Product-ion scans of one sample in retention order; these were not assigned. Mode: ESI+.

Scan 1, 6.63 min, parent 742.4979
194.980 / 100.0
495.263 / 38.1
551.326 / 35.9
607.392 / 35.1
663.452 / 18.4
496.267 / 16.4
608.400 / 15.6
549.488 / 14.9
80.011 / 13.5
552.337 / 12.6
439.194 / 12.2
685.432 / 7.9
550.490 / 7.1
664.463 / 7.0
192.964 / 6.0
571.476 / 4.9
195.986 / 4.6
487.250 / 4.0
609.399 / 3.5
83.022 / 3.4
97.065 / 3.0
431.212 / 3.0

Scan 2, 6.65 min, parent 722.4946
551.326 / 100.0
685.437 / 98.7
495.261 / 89.4
607.391 / 77.9
663.452 / 49.9
552.328 / 39.5
608.394 / 32.1
496.266 / 30.5
439.196 / 19.6
664.460 / 19.1
686.439 / 17.9
553.334 / 8.0
549.487 / 7.6
440.200 / 6.0
497.266 / 4.8
609.400 / 4.4
665.464 / 4.4
550.492 / 3.9
383.133 / 3.9
665.419 / 1.8
547.476 / 1.8
607.466 / 1.7

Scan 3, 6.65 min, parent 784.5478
122.064 / 100.0
124.057 / 38.0
557.417 / 37.9
495.262 / 24.9
607.392 / 21.9
551.325 / 20.8
663.457 / 16.7
558.419 / 10.7
123.069 / 10.3
496.264 / 8.2
555.397 / 7.1
552.334 / 6.4
347.202 / 4.9
439.193 / 4.8
407.210 / 3.8
553.328 / 3.6
125.061 / 3.1
664.460 / 3.1
552.253 / 3.1
556.402 / 3.0
608.396 / 2.9
194.981 / 2.7

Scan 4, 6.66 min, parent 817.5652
817.564 / 100.0
538.255 / 84.0
539.257 / 64.6
537.246 / 34.5
465.222 / 22.8
466.227 / 21.0
540.259 / 14.9
451.197 / 8.7
494.264 / 7.8
478.263 / 6.4
307.103 / 5.1
467.232 / 5.1
285.227 / 4.8
237.088 / 4.6
153.114 / 4.6
468.230 / 4.2
477.221 / 4.1

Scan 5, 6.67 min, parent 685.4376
685.437 / 100.0
683.592 / 1.1

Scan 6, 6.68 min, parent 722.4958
685.438 / 100.0
551.326 / 94.7
495.262 / 93.1
607.390 / 76.8
663.458 / 39.7
608.393 / 38.2
552.328 / 29.6
496.266 / 29.4
549.484 / 22.0
664.458 / 15.3
439.197 / 14.0
686.448 / 9.9
609.390 / 7.4
550.485 / 7.1
383.131 / 6.3
547.475 / 6.2
440.202 / 5.9
219.189 / 3.7
553.340 / 3.6
703.439 / 3.5
137.104 / 3.5
497.270 / 3.3

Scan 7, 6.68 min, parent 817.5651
817.563 / 100.0
538.255 / 76.2
539.259 / 55.6
537.252 / 38.8
466.230 / 16.7
465.228 / 15.1
540.277 / 11.6
478.266 / 8.6
494.254 / 6.2
451.205 / 6.1
541.265 / 6.0
467.228 / 5.8
285.227 / 5.6
542.267 / 5.1
137.063 / 4.3

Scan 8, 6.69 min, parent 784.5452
122.065 / 100.0
557.417 / 44.1
124.055 / 35.9
495.263 / 26.7
558.423 / 23.0
607.392 / 22.3
551.331 / 18.5
325.224 / 15.0
663.455 / 12.6
608.388 / 11.7
123.069 / 11.5
549.497 / 9.1
552.325 / 8.0
230.974 / 7.8
664.462 / 7.6
782.424 / 7.0
617.460 / 6.9
559.422 / 6.2
781.436 / 6.2
194.978 / 6.0
184.049 / 5.3

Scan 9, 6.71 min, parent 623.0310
623.032 / 100.0
540.001 / 94.1
477.983 / 39.0
393.966 / 22.9
558.013 / 22.9
475.989 / 18.9
413.969 / 15.1
455.984 / 14.3
351.951 / 13.4
415.963 / 11.4
541.005 / 10.8
309.935 / 8.4
269.919 / 8.3
204.951 / 6.9
331.940 / 6.7
519.993 / 5.8
478.985 / 5.8
289.932 / 5.6
416.952 / 5.2
291.925 / 5.1
353.942 / 5.1
292.907 / 4.9

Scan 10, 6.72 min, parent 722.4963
551.329 / 100.0
495.261 / 95.6
607.392 / 76.7
685.436 / 59.2
663.459 / 55.8
608.393 / 52.1
552.329 / 31.1
664.459 / 28.7
549.487 / 26.9
496.264 / 25.2
550.491 / 11.9
439.200 / 11.6
547.472 / 10.1
553.330 / 8.0
311.241 / 7.8
609.413 / 7.7
383.132 / 7.2
686.432 / 7.1
497.270 / 6.8
249.099 / 4.0
440.203 / 3.6
548.472 / 3.4

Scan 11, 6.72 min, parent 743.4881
194.980 / 100.0
549.481 / 13.3
495.264 / 11.0
607.386 / 10.1
551.332 / 9.5
743.486 / 8.8
550.484 / 7.0
664.454 / 5.9
142.915 / 4.8
741.477 / 4.8
496.258 / 4.7
80.011 / 4.6
551.493 / 4.5
571.467 / 4.5
195.980 / 4.2
431.212 / 4.2
663.443 / 4.2
413.209 / 4.0

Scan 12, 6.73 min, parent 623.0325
623.030 / 100.0
539.999 / 81.5
477.983 / 36.4
393.961 / 23.8
475.989 / 23.1
558.015 / 22.5
415.963 / 17.4
331.943 / 13.9
455.979 / 13.2
413.972 / 10.1
541.012 / 8.8
245.920 / 8.4
351.948 / 8.2
289.929 / 7.9
621.418 / 7.7
287.933 / 7.2
457.970 / 7.1
329.947 / 7.0
373.951 / 6.9
478.977 / 6.1
352.940 / 5.9
288.915 / 4.9

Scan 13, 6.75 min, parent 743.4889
194.981 / 100.0
743.482 / 16.4
549.486 / 11.5
607.389 / 11.0
547.476 / 6.8
192.965 / 6.0
663.454 / 6.0
741.476 / 5.5
571.465 / 5.4
495.259 / 5.3
608.394 / 5.2
551.328 / 4.9
552.328 / 4.4
602.448 / 4.4
83.050 / 4.0
741.592 / 3.9
311.239 / 3.8
487.248 / 3.8
191.158 / 3.7
569.456 / 3.7
441.195 / 3.6
572.470 / 3.5

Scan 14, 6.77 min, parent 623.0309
540.002 / 100.0
623.031 / 94.3
558.017 / 38.9
477.986 / 34.3
475.989 / 28.0
413.967 / 15.2
393.960 / 14.6
455.986 / 14.1
415.959 / 11.9
331.944 / 11.3
289.928 / 9.1
621.413 / 7.2
457.987 / 6.0
287.930 / 5.4
329.944 / 5.3
291.924 / 5.0
560.006 / 4.9
351.949 / 4.9
478.978 / 4.8
541.008 / 4.7
416.965 / 4.3
288.926 / 4.2

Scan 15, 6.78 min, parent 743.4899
194.980 / 100.0
549.487 / 27.7
607.392 / 19.5
551.329 / 13.7
743.479 / 11.1
663.456 / 8.7
550.487 / 8.5
547.474 / 7.8
237.203 / 7.0
181.060 / 5.8
195.985 / 5.7
495.265 / 5.7
89.025 / 5.5
489.249 / 4.9
97.066 / 4.8
83.022 / 4.8
109.070 / 4.8
80.010 / 4.7
569.452 / 4.6
571.470 / 4.5
415.214 / 3.9
121.070 / 3.7

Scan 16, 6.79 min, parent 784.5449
122.065 / 100.0
557.415 / 64.8
495.262 / 26.9
663.453 / 24.9
558.422 / 20.7
124.055 / 18.8
607.396 / 17.7
552.326 / 14.8
551.331 / 11.3
325.226 / 10.7
559.418 / 10.6
608.397 / 8.4
496.273 / 7.0
781.435 / 6.3
125.062 / 5.9
118.082 / 5.6
235.109 / 5.1
555.396 / 4.9
664.439 / 4.7
91.017 / 4.6

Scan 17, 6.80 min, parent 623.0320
540.003 / 100.0
623.033 / 85.4
477.984 / 42.3
558.015 / 40.4
475.986 / 30.3
393.962 / 20.9
455.982 / 12.0
413.974 / 10.9
289.933 / 10.0
540.999 / 9.8
415.969 / 9.6
331.946 / 9.5
287.936 / 7.5
245.917 / 7.3
352.936 / 7.1
351.951 / 6.9
416.959 / 6.3
353.945 / 5.5
559.015 / 5.5
329.945 / 5.5
247.915 / 5.2
311.139 / 5.2

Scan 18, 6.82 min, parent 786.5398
122.065 / 100.0
124.055 / 51.5
557.417 / 40.5
551.331 / 24.7
607.390 / 24.3
495.264 / 24.2
558.416 / 23.1
663.451 / 19.8
194.980 / 19.3
608.396 / 13.6
664.463 / 11.2
552.329 / 8.9
551.244 / 7.6
496.266 / 7.4
123.064 / 7.1
553.330 / 6.8
559.426 / 6.8
127.090 / 5.9
481.249 / 5.8
311.125 / 5.2
783.431 / 5.2
325.218 / 5.0

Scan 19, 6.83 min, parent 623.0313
623.032 / 100.0
540.004 / 94.6
477.985 / 49.1
558.015 / 38.5
393.961 / 31.5
455.981 / 28.4
475.987 / 20.6
415.963 / 20.4
413.970 / 19.7
351.949 / 11.6
540.996 / 10.8
290.912 / 9.6
331.945 / 8.1
289.931 / 8.0
457.980 / 7.5
274.917 / 7.4
391.963 / 6.7
456.986 / 6.5
125.960 / 6.4
559.018 / 6.3
411.966 / 6.3
354.927 / 6.1

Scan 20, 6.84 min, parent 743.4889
194.980 / 100.0
549.486 / 17.8
551.322 / 15.2
607.390 / 12.0
80.010 / 10.4
495.262 / 10.4
741.468 / 10.3
552.327 / 6.7
439.193 / 6.5
743.494 / 6.4
608.402 / 6.0
550.491 / 5.6
571.465 / 5.4
237.205 / 4.9
121.067 / 4.7
369.177 / 4.5
137.029 / 4.5
219.193 / 4.5
239.213 / 4.3
547.480 / 4.1
109.066 / 4.0
267.101 / 3.7

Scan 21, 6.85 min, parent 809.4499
583.431 / 100.0
584.436 / 24.5
806.424 / 19.4
809.451 / 18.5
807.430 / 12.1
184.050 / 11.6
185.053 / 7.7
186.057 / 7.0
585.438 / 6.6
325.222 / 6.5
347.206 / 6.5
805.436 / 6.3
330.197 / 5.3
228.111 / 5.0
555.210 / 4.8
207.113 / 4.7
321.205 / 4.7

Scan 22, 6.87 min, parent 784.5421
122.065 / 100.0
557.417 / 30.5
607.390 / 21.9
124.056 / 17.6
663.452 / 13.0
558.423 / 12.6
123.068 / 12.4
551.334 / 10.2
781.434 / 9.3
552.329 / 8.5
495.259 / 7.9
325.221 / 7.6
496.256 / 6.6
195.078 / 6.4
230.978 / 6.1
194.978 / 4.8
782.420 / 4.4
573.222 / 4.4
559.424 / 4.1
664.476 / 4.1
385.191 / 3.7

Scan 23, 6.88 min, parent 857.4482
857.450 / 100.0
555.214 / 16.9
633.453 / 14.1
854.487 / 9.0
556.218 / 8.2
855.446 / 7.7
631.428 / 7.3
666.393 / 6.1
629.236 / 5.1
634.456 / 5.0

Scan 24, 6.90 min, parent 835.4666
609.446 / 100.0
610.455 / 54.5
832.439 / 23.4
173.052 / 22.5
833.428 / 17.1
325.219 / 13.0
399.245 / 10.8
835.459 / 9.4
400.251 / 7.0
831.423 / 5.9
193.059 / 5.8
551.246 / 5.7
417.238 / 5.0

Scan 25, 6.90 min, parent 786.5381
122.065 / 100.0
124.054 / 52.3
495.259 / 27.7
607.392 / 25.0
551.333 / 23.5
194.982 / 22.9
663.452 / 21.0
558.421 / 14.8
608.400 / 14.4
557.409 / 13.4
552.326 / 12.4
664.459 / 11.0
496.261 / 9.4
559.432 / 8.6
184.051 / 7.4
609.389 / 7.4
497.266 / 7.1
553.333 / 6.9
125.056 / 6.7
237.092 / 6.5
618.499 / 6.3
123.068 / 6.1

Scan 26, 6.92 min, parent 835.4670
609.447 / 100.0
610.453 / 40.9
832.435 / 15.5
399.242 / 14.2
835.470 / 11.8
611.448 / 11.4
173.053 / 8.8
325.221 / 6.5
551.236 / 5.7
833.445 / 5.7
137.068 / 5.6
576.199 / 5.5
360.248 / 4.5
230.972 / 4.2

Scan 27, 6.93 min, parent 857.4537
857.449 / 100.0
555.222 / 19.1
635.467 / 9.9
629.223 / 6.7
323.135 / 5.8
556.210 / 5.8
633.451 / 4.7

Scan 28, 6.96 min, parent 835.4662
609.447 / 100.0
610.452 / 48.8
833.447 / 20.2
173.054 / 19.0
399.244 / 15.8
832.440 / 15.3
611.455 / 11.2
835.463 / 10.7
400.245 / 8.9
625.265 / 7.5
831.435 / 5.9
551.243 / 5.4
197.061 / 5.0
184.057 / 4.9
236.117 / 4.9
365.146 / 4.3
439.229 / 4.3

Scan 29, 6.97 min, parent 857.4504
857.452 / 100.0
555.212 / 13.5
635.459 / 11.7
633.450 / 7.6
636.462 / 6.9
556.228 / 5.9
854.491 / 5.2
629.220 / 4.8

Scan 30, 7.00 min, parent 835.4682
609.449 / 100.0
610.452 / 46.0
835.472 / 29.4
832.439 / 21.4
833.445 / 17.9
399.242 / 13.7
325.223 / 12.4
611.458 / 11.1
173.052 / 10.4
625.269 / 10.4
285.222 / 7.9
230.972 / 7.8
831.443 / 7.4
400.255 / 6.4
311.138 / 5.9
323.138 / 5.6
651.468 / 5.6
553.253 / 5.4

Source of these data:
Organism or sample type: Pseudo-nitzschia multistriata
Mass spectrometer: impact HD
Material: cells (endometabolome)
Project: Pseudo-nitzschia multistriata
